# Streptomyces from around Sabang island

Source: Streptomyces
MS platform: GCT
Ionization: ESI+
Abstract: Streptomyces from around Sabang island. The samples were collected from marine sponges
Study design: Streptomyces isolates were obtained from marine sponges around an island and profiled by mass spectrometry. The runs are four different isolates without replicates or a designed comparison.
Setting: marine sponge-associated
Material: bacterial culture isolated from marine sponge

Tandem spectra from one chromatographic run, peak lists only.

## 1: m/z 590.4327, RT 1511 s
575.404 59 / 574.400 354 / 573.396 1000 / 529.375 43 / 448.259 117 / 447.255 395 / 335.256 140 / 317.233 41 / 292.230 46 / 291.230 261 / 133.084 41 / 121.062 52 / 107.084 32

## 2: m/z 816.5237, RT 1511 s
816.514 1000 / 812.134 15 / 775.404 11 / 773.492 13 / 735.207 11 / 731.416 11 / 730.387 19 / 722.502 26 / 721.498 26 / 690.383 20 / 590.173 11 / 573.434 11 / 551.519 13 / 545.347 13 / 517.181 13 / 506.096 16 / 492.256 11 / 481.243 25 / 448.348 13 / 444.250 11 / 441.155 12 / 439.284 14 / 430.207 12 / 424.268 18 / 410.172 16 / 409.312 21 / 378.274 15 / 368.330 22 / 367.339 36 / 351.246 16 / 348.221 12 / 316.187 14 / 308.202 11 / 301.180 11 / 294.041 16 / 111.034 11

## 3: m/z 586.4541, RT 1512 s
586.446 603 / 578.434 95 / 573.397 1000 / 571.414 92 / 570.425 328 / 569.622 31 / 569.425 688 / 529.380 43 / 525.397 62 / 447.252 309 / 415.255 207 / 414.313 36 / 403.223 71 / 393.321 46 / 371.214 59 / 343.127 38 / 335.252 189 / 331.286 31 / 315.172 45 / 309.185 69 / 301.125 41 / 291.231 236 / 287.250 142 / 273.216 38 / 177.112 30 / 133.090 108 / 121.059 78

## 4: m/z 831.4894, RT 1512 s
831.486 1000 / 814.104 27 / 784.355 28 / 779.660 24 / 762.514 23 / 746.767 23 / 731.185 28 / 685.788 27 / 627.623 34 / 593.596 25 / 593.133 27 / 555.201 31 / 544.190 28 / 536.334 79 / 535.466 25 / 535.321 143 / 521.312 27 / 467.354 23 / 450.214 25 / 447.369 23 / 437.079 26 / 432.264 28 / 418.154 26 / 409.314 50 / 393.296 28 / 387.352 28 / 386.103 24 / 357.265 27 / 355.116 28 / 343.136 57 / 341.332 31 / 324.025 32 / 321.162 31 / 272.070 25 / 133.093 23 / 97.098 30

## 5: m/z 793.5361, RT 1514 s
793.540 311 / 706.467 38 / 692.622 44 / 667.402 65 / 627.421 44 / 611.237 42 / 607.567 60 / 606.555 493 / 605.720 59 / 605.549 1000 / 603.526 41 / 536.302 44 / 523.516 44 / 518.443 46 / 495.390 48 / 495.139 39 / 424.247 36 / 409.311 36 / 397.235 89 / 373.268 39 / 355.335 37 / 354.280 37 / 353.224 52 / 347.234 36 / 341.300 42 / 323.205 48 / 301.124 83 / 298.191 69 / 291.229 75 / 278.193 51 / 255.164 36 / 149.084 37 / 133.086 80 / 131.067 41 / 130.054 42 / 119.079 48

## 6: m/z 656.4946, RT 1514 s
656.487 533 / 654.674 42 / 654.414 93 / 653.398 154 / 641.475 100 / 640.459 95 / 639.464 310 / 635.820 43 / 612.520 41 / 555.374 45 / 499.341 48 / 496.457 46 / 445.083 45 / 444.052 52 / 443.051 81 / 439.322 42 / 438.318 43 / 386.166 48 / 384.152 200 / 376.260 41 / 373.210 44 / 366.360 40 / 357.260 40 / 349.265 86 / 344.132 82 / 343.128 1000 / 335.099 62 / 331.253 143 / 330.089 42 / 323.155 103 / 322.137 98 / 321.148 222 / 309.222 79 / 111.042 48 / 100.072 49 / 99.074 63

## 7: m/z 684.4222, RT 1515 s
682.592 279 / 682.476 537 / 681.489 1000 / 671.522 177 / 669.485 435 / 665.460 212 / 664.445 173 / 651.291 166 / 553.333 177 / 539.378 170 / 538.309 163 / 532.858 191 / 512.403 216 / 435.213 290 / 431.150 152 / 419.219 152 / 413.405 170 / 413.260 202 / 409.417 159 / 408.136 159 / 392.395 191 / 385.239 166 / 369.249 205 / 368.387 152 / 343.120 357 / 332.173 311 / 301.131 290 / 295.103 152 / 294.155 152 / 293.233 202 / 290.133 152 / 286.105 170 / 276.204 163 / 272.095 163 / 271.134 247 / 122.055 166

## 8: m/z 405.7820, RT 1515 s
404.222 844 / 390.196 844 / 372.240 344 / 364.768 172 / 361.249 469 / 360.171 250 / 357.303 453 / 353.246 391 / 350.240 328 / 349.054 109 / 337.264 703 / 327.231 156 / 304.120 141 / 298.909 469 / 297.253 453 / 296.219 891 / 288.088 1000 / 280.916 234 / 277.213 812 / 276.050 485 / 270.061 453 / 269.210 313 / 266.702 125 / 156.096 875 / 133.090 656 / 123.111 469 / 118.951 547 / 117.079 453 / 115.106 625 / 108.033 141 / 91.053 750

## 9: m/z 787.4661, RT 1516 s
787.461 1000 / 785.164 10 / 784.864 10 / 783.889 9 / 771.997 9 / 756.168 11 / 745.575 11 / 729.472 11 / 717.326 9 / 702.347 9 / 602.194 9 / 591.410 14 / 565.231 11 / 542.332 9 / 527.233 9 / 511.162 12 / 509.362 9 / 492.181 11 / 489.305 9 / 488.220 9 / 465.256 9 / 430.924 10 / 426.132 9 / 398.139 10 / 385.150 9 / 381.286 9 / 378.093 10 / 373.835 14 / 349.278 9 / 325.181 10 / 311.151 10 / 307.138 10 / 302.132 9 / 184.068 11 / 133.099 12 / 115.053 11

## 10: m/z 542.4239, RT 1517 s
542.429 487 / 529.371 915 / 527.404 110 / 526.402 375 / 525.401 1000 / 512.362 78 / 511.362 237 / 494.380 88 / 493.353 111 / 485.347 77 / 481.375 69 / 437.333 63 / 429.285 44 / 426.107 62 / 403.233 616 / 385.309 156 / 384.304 356 / 372.230 95 / 371.231 372 / 359.199 69 / 355.256 102 / 353.219 55 / 343.126 63 / 335.255 264 / 327.201 97 / 315.179 72 / 301.131 64 / 291.227 246 / 287.269 92 / 287.078 44 / 283.175 77 / 273.149 200 / 255.131 57 / 142.936 47 / 121.067 59 / 100.067 64

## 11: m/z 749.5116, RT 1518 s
749.501 1000 / 747.559 84 / 746.498 38 / 705.471 53 / 624.529 44 / 623.359 143 / 555.383 54 / 501.187 40 / 491.420 38 / 485.312 39 / 442.280 50 / 441.256 54 / 427.166 42 / 425.328 44 / 397.235 86 / 384.159 122 / 353.216 39 / 346.257 60 / 344.138 88 / 343.134 318 / 335.252 142 / 333.241 77 / 317.251 96 / 309.194 94 / 305.146 37 / 292.238 75 / 291.230 294 / 273.217 81 / 272.131 36 / 265.171 46 / 247.267 36 / 177.108 79 / 147.114 36 / 133.082 40 / 121.063 36 / 107.045 39

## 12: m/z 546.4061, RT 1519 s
531.377 52 / 530.376 259 / 529.371 1000 / 526.394 33 / 404.231 139 / 403.233 533 / 359.201 43 / 336.262 42 / 335.259 155 / 317.241 33 / 315.174 52 / 292.236 40 / 291.228 176 / 121.061 50

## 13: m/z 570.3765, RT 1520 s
374.267 58 / 373.271 190 / 357.270 39 / 356.266 216 / 355.263 1000 / 337.254 38 / 265.081 32

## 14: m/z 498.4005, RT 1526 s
496.348 168 / 485.335 298 / 483.374 76 / 482.374 212 / 481.370 823 / 456.121 53 / 445.172 56 / 430.332 58 / 425.334 70 / 393.320 168 / 383.319 61 / 364.206 61 / 359.205 405 / 355.253 84 / 349.296 124 / 340.219 53 / 328.209 145 / 327.196 1000 / 326.303 70 / 324.350 53 / 323.108 57 / 301.135 58 / 291.220 58 / 290.116 64 / 289.208 57 / 288.268 61 / 287.248 64 / 283.182 110 / 277.214 54 / 165.090 53 / 133.085 113 / 123.063 76 / 120.062 53 / 109.100 58 / 91.051 122 / 90.056 83

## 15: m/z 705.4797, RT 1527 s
705.478 963 / 703.419 153 / 702.391 139 / 661.453 131 / 580.338 87 / 579.331 384 / 573.387 90 / 566.280 72 / 563.507 92 / 485.349 107 / 470.328 137 / 447.305 84 / 430.304 100 / 429.304 331 / 409.309 70 / 397.232 74 / 372.295 197 / 371.294 396 / 359.208 131 / 355.274 77 / 343.126 89 / 336.251 192 / 335.258 584 / 317.251 124 / 301.138 1000 / 300.179 69 / 299.176 125 / 298.248 72 / 292.236 131 / 291.233 813 / 289.218 133 / 279.216 113 / 273.220 268 / 265.162 67 / 133.082 294 / 109.098 84

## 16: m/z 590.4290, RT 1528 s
590.423 669 / 575.403 74 / 574.399 347 / 573.397 1000 / 529.372 35 / 485.348 33 / 448.261 106 / 447.257 412 / 403.232 30 / 359.200 39 / 336.257 41 / 335.256 134 / 317.245 36 / 292.233 58 / 291.231 292 / 133.083 99 / 121.063 75

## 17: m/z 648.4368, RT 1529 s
648.428 1000 / 646.424 45 / 633.540 18 / 632.405 85 / 631.401 204 / 630.440 18 / 629.423 23 / 628.442 20 / 615.414 19 / 613.388 31 / 529.403 19 / 512.059 20 / 506.262 34 / 505.264 107 / 499.362 47 / 466.394 19 / 425.305 20 / 423.304 59 / 389.166 18 / 379.285 20 / 373.192 32 / 369.243 36 / 349.204 27 / 341.192 34 / 335.256 77 / 333.048 19 / 323.167 27 / 308.197 17 / 291.223 112 / 289.138 18 / 287.180 21 / 263.863 18 / 146.065 19 / 130.041 20 / 121.061 22 / 103.037 103

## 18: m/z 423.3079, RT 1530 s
423.305 1000 / 372.303 36 / 371.291 324 / 355.263 13 / 343.129 14 / 341.227 13 / 339.289 20 / 321.261 15 / 287.158 11 / 107.082 11 / 105.071 19

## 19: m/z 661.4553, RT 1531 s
661.451 1000 / 659.391 139 / 656.765 55 / 618.436 89 / 617.436 101 / 536.301 113 / 535.300 173 / 529.376 73 / 525.316 87 / 485.331 80 / 467.314 115 / 441.324 68 / 423.305 92 / 377.262 64 / 371.237 76 / 355.243 53 / 353.262 86 / 345.123 55 / 344.131 101 / 343.123 96 / 337.247 68 / 336.256 144 / 335.254 392 / 323.240 58 / 317.247 222 / 310.190 70 / 297.177 56 / 292.227 115 / 291.231 836 / 289.257 61 / 283.164 78 / 279.158 80 / 273.214 53 / 133.098 56 / 121.062 187 / 105.071 121

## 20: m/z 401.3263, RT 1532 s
399.276 210 / 385.236 80 / 383.281 103 / 369.289 106 / 367.203 72 / 366.295 87 / 365.301 339 / 363.914 42 / 359.111 55 / 350.301 53 / 348.290 64 / 347.273 55 / 343.128 95 / 341.326 74 / 329.146 61 / 315.168 61 / 309.135 42 / 296.224 196 / 295.228 1000 / 288.930 64 / 286.934 43 / 279.224 61 / 278.222 294 / 277.211 507 / 271.161 43 / 267.217 47 / 255.239 48 / 141.127 63 / 121.094 63 / 116.045 53 / 113.109 59 / 107.084 100 / 105.073 80 / 96.082 74 / 95.077 128 / 91.048 75

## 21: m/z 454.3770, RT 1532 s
452.478 163 / 452.240 77 / 441.141 88 / 438.350 148 / 437.343 1000 / 436.409 67 / 422.342 194 / 413.268 100 / 408.163 67 / 394.173 75 / 393.337 94 / 377.292 73 / 368.124 69 / 360.278 69 / 359.003 71 / 343.189 67 / 335.307 83 / 333.240 79 / 332.296 94 / 327.316 67 / 315.286 92 / 315.198 169 / 309.292 67 / 303.081 69 / 299.197 79 / 291.224 207 / 287.258 155 / 283.174 762 / 280.913 71 / 277.223 88 / 260.180 67 / 259.157 102 / 243.226 88 / 109.109 96 / 105.056 119 / 103.052 81

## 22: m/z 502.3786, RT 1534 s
502.378 47 / 487.360 42 / 486.349 140 / 485.343 607 / 360.208 154 / 359.205 1000 / 355.208 33 / 335.254 113 / 321.245 36 / 315.180 55 / 292.235 59 / 291.230 323 / 277.216 78 / 271.150 39 / 133.084 79 / 121.063 51 / 107.058 37

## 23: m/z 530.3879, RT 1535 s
528.399 56 / 512.383 31 / 511.381 94 / 510.385 155 / 500.407 59 / 479.340 31 / 478.341 165 / 477.335 452 / 461.338 40 / 460.325 337 / 459.324 1000 / 385.314 36 / 384.313 189 / 337.250 71 / 290.168 37 / 273.145 62 / 272.162 39 / 106.073 42 / 105.067 526 / 103.050 33

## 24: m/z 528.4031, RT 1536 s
512.377 75 / 511.384 270 / 510.389 576 / 501.399 88 / 500.402 236 / 493.358 121 / 483.378 59 / 478.338 118 / 477.334 486 / 460.328 214 / 459.323 1000 / 401.335 90 / 385.314 148 / 384.310 516 / 383.324 125 / 355.264 33 / 337.249 93 / 290.169 100 / 273.145 191 / 272.164 122 / 255.134 70 / 154.087 66 / 126.085 33 / 105.068 546 / 103.053 33 / 100.075 61

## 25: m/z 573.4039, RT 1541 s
571.519 95 / 571.332 1000 / 558.415 183 / 557.413 49 / 529.364 54 / 528.389 147 / 501.399 52 / 500.392 79 / 476.239 64 / 457.363 54 / 456.342 313 / 447.261 206 / 423.326 68 / 383.331 77 / 374.146 48 / 357.272 111 / 343.131 75 / 336.265 49 / 335.259 110 / 317.256 51 / 317.101 52 / 315.188 47 / 302.161 78 / 301.302 61 / 301.125 100 / 297.175 60 / 293.234 57 / 292.234 132 / 291.225 608 / 279.141 65 / 273.200 51 / 255.111 49 / 121.068 196 / 110.106 60 / 107.966 55 / 105.074 47

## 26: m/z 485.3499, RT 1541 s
483.333 837 / 482.526 469 / 471.327 643 / 468.329 1000 / 460.077 398 / 433.202 388 / 431.350 357 / 428.271 408 / 427.164 633 / 401.130 459 / 396.276 367 / 383.122 571 / 379.315 398 / 375.221 428 / 372.989 459 / 369.335 388 / 367.182 521 / 343.120 704 / 333.955 367 / 331.208 398 / 313.252 388 / 311.112 500 / 299.255 837 / 291.231 663 / 277.208 408 / 275.243 571 / 261.954 510 / 257.105 439 / 253.161 398 / 247.219 541 / 113.054 439 / 111.047 357 / 105.060 582 / 103.059 531 / 93.082 367 / 92.907 367

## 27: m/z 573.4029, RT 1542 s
571.343 1000 / 540.299 41 / 529.383 79 / 510.401 87 / 500.405 43 / 485.348 47 / 457.365 85 / 456.349 177 / 448.256 43 / 447.257 113 / 439.275 62 / 437.331 46 / 424.298 55 / 423.300 71 / 359.208 73 / 335.252 130 / 331.236 41 / 323.090 41 / 315.170 41 / 311.138 81 / 301.139 101 / 297.244 91 / 292.242 148 / 291.231 520 / 289.240 57 / 284.263 49 / 279.173 48 / 271.183 67 / 265.167 52 / 148.079 52 / 133.082 40 / 131.067 72 / 111.097 44 / 109.096 42 / 107.051 58 / 91.053 95

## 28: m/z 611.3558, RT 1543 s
611.353 1000 / 609.357 40 / 608.531 6 / 595.424 5 / 551.387 8 / 550.388 6 / 380.337 6 / 331.227 13 / 301.132 10 / 225.738 5

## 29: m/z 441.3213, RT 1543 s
439.308 1000 / 425.331 412 / 423.356 376 / 422.298 494 / 412.403 529 / 407.355 494 / 405.322 470 / 395.276 611 / 385.168 506 / 368.042 353 / 367.193 506 / 340.208 506 / 334.138 412 / 328.311 400 / 324.093 929 / 321.066 494 / 316.170 365 / 315.183 976 / 307.219 423 / 304.960 400 / 296.285 470 / 292.233 412 / 283.066 388 / 275.202 506 / 271.213 494 / 268.123 388 / 265.035 506 / 263.126 435 / 166.088 529 / 137.062 506 / 130.048 600 / 123.121 576 / 121.129 529 / 105.064 470 / 101.071 388 / 95.083 565

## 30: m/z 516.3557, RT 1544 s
516.357 465 / 500.314 88 / 499.327 275 / 481.306 109 / 460.326 91 / 411.285 108 / 403.936 65 / 375.195 125 / 374.175 177 / 373.184 1000 / 372.272 68 / 367.342 221 / 355.202 79 / 345.200 66 / 343.262 136 / 341.111 72 / 335.241 159 / 326.252 132 / 325.248 268 / 315.192 106 / 309.167 168 / 304.234 112 / 301.144 149 / 292.235 84 / 291.225 516 / 288.071 67 / 279.148 75 / 271.243 77 / 265.156 62 / 261.222 102 / 131.078 102 / 121.065 220 / 107.054 125 / 105.066 149 / 103.035 675 / 91.044 133

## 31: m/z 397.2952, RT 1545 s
395.355 646 / 395.238 481 / 383.911 253 / 382.397 304 / 381.126 89 / 380.259 646 / 378.254 342 / 364.760 114 / 364.660 165 / 363.280 190 / 357.148 519 / 353.176 152 / 352.169 532 / 349.872 253 / 343.253 317 / 319.208 405 / 312.145 456 / 299.287 380 / 291.204 443 / 287.204 405 / 279.138 367 / 277.223 608 / 273.213 127 / 271.853 203 / 271.146 1000 / 269.970 203 / 223.214 747 / 107.083 456 / 103.067 608 / 98.084 392 / 94.067 468 / 91.047 608

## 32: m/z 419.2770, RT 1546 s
419.274 1000 / 417.348 8 / 387.288 32 / 366.301 42 / 365.301 98 / 348.305 7 / 347.297 22 / 302.112 19 / 296.227 53 / 295.226 216 / 291.190 9 / 278.217 19 / 277.214 143 / 273.202 17 / 271.233 11 / 260.199 9 / 259.192 9 / 256.244 7 / 141.112 24 / 113.093 13 / 112.085 8 / 97.060 11 / 91.051 8

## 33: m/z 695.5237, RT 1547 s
693.467 63 / 680.489 48 / 679.503 186 / 678.485 295 / 661.479 101 / 660.477 162 / 644.485 33 / 643.473 177 / 642.478 246 / 625.463 31 / 449.311 121 / 448.307 610 / 431.297 212 / 430.293 581 / 427.297 36 / 423.301 41 / 414.285 57 / 413.284 361 / 412.280 1000 / 337.249 279 / 319.236 151 / 295.237 59

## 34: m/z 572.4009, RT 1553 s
570.336 37 / 569.336 43 / 519.337 43 / 374.281 106 / 373.270 185 / 357.269 43 / 356.265 229 / 355.261 1000 / 337.247 38 / 291.229 80

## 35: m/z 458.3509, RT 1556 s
442.324 68 / 441.318 273 / 316.183 176 / 315.181 1000 / 291.230 156 / 271.155 31 / 133.086 75 / 121.064 108

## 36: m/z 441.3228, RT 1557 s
441.327 502 / 439.340 225 / 425.290 160 / 422.366 135 / 409.271 131 / 407.446 164 / 403.341 138 / 380.395 269 / 375.257 153 / 369.260 175 / 365.181 153 / 363.025 138 / 359.311 138 / 353.345 167 / 350.020 146 / 321.229 175 / 316.176 189 / 315.174 1000 / 304.201 276 / 293.149 156 / 292.234 280 / 291.230 669 / 274.234 255 / 271.156 218 / 215.163 138 / 147.084 160 / 133.093 218 / 125.980 182 / 109.095 138 / 107.078 291 / 105.061 146 / 103.050 196 / 100.952 175 / 98.989 185 / 92.051 142 / 91.038 178

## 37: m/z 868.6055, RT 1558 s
852.644 221 / 837.511 257 / 770.546 250 / 731.403 300 / 719.427 279 / 699.366 229 / 646.538 264 / 643.229 343 / 627.447 286 / 591.515 293 / 586.878 343 / 585.161 250 / 574.341 250 / 563.374 229 / 555.253 286 / 551.347 257 / 535.121 279 / 528.248 250 / 526.388 250 / 484.373 236 / 482.941 271 / 480.354 243 / 463.319 343 / 443.237 221 / 423.299 1000 / 412.303 250 / 400.187 236 / 393.283 293 / 384.141 257 / 377.246 279 / 343.123 721 / 327.267 286 / 312.123 221 / 303.185 221 / 261.215 350 / 256.957 250

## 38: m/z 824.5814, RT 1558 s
808.535 1000 / 807.579 367 / 768.397 259 / 752.410 259 / 713.703 307 / 680.425 265 / 676.036 265 / 615.454 241 / 570.586 235 / 542.389 259 / 528.279 283 / 510.278 229 / 507.318 343 / 482.355 319 / 479.080 229 / 458.342 398 / 446.428 235 / 441.463 259 / 439.254 374 / 424.301 337 / 423.292 994 / 419.278 301 / 357.278 235 / 343.128 313 / 339.151 265 / 305.234 265 / 303.860 289 / 301.147 428 / 294.932 253 / 262.222 711 / 250.043 235 / 147.080 283 / 133.086 229 / 127.073 295 / 121.055 271 / 107.009 271

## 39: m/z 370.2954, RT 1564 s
368.417 122 / 331.229 39 / 327.085 44 / 291.235 89 / 227.127 129 / 165.092 122 / 139.070 52 / 133.085 165 / 127.144 33 / 122.068 70 / 121.063 1000 / 119.074 32 / 105.066 59 / 103.052 214 / 95.046 68 / 93.067 55 / 91.051 150

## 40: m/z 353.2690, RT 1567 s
351.227 448 / 337.222 333 / 336.125 438 / 335.193 305 / 320.266 505 / 319.251 295 / 318.358 152 / 313.209 76 / 313.131 48 / 311.186 314 / 311.124 352 / 310.086 352 / 309.198 162 / 301.972 95 / 293.064 362 / 282.191 257 / 281.141 305 / 270.015 457 / 265.053 209 / 261.150 305 / 259.201 333 / 129.066 267 / 121.060 1000 / 120.100 267 / 109.093 314 / 107.089 743 / 105.073 791 / 103.046 295 / 101.925 86 / 93.064 905
